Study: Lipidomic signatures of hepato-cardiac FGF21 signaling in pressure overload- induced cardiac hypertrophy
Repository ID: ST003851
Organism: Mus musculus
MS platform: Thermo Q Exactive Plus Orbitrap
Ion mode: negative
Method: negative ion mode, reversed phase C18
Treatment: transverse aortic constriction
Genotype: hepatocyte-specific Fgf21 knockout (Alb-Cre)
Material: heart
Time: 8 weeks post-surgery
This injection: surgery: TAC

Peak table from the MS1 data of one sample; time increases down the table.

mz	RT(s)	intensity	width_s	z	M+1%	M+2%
331.0027	1053	5.8e4	19	-	-	-
665.0441	1053	5.8e4	33	-	-	-
158.8918	1054	2.2e5	7	-	-	-
176.8584	1055	2.9e5	13	-	-	-
218.8771	1055	7.6e4	3	-	-	-
338.8581	1056	6.3e4	23	-	-	-
844.5965	1056	6.0e4	98	-	-	-
230.9880	1057	7.2e4	5	-	-	-
367.0205	1057	7.0e4	12	-	-	-
483.0457	1057	5.9e4	31	-	-	-
385.0115	1058	5.8e4	42	-	-	-
158.8918	1058	2.2e5	4	-	-	-
356.9994	1058	8.4e4	241	-	-	-
223.0193	1058	5.7e4	60	-	-	-
621.0384	1059	6.2e4	28	-	-	-
212.9973	1059	9.0e4	20	-	-	-
158.8918	1060	2.2e5	4	-	-	-
605.0435	1060	6.6e4	6	-	-	-
183.0086	1060	6.1e4	6	-	-	-
218.8773	1061	8.4e4	10	-	-	-
575.0533	1061	7.5e4	7	-	-	-
379.0205	1061	6.0e4	5	-	-	-
391.0023	1061	6.0e4	29	-	-	-
303.0074	1061	5.8e4	30	-	-	-
581.0441	1063	6.2e4	23	-	-	-
423.0081	1064	7.5e4	203	-	-	-
245.0042	1064	6.5e4	35	-	-	-
493.0133	1064	5.8e4	7	-	-	-
267.0064	1066	7.4e4	124	-	-	-
263.7724	1066	6.5e4	101	-	-	-
158.8918	1067	2.3e5	6	-	-	-
199.8502	1068	1.2e5	25	-	-	-
284.9971	1068	6.5e4	25	-	-	-
513.0191	1069	7.4e4	111	-	-	-
515.0151	1069	7.2e4	187	-	-	-
239.0144	1069	5.7e4	43	-	-	-
218.8771	1071	8.2e4	3	-	-	-
507.0282	1071	5.9e4	22	-	-	-
230.9882	1072	6.5e4	9	-	-	-
293.1797	1072	1.8e5	20	-	-	-
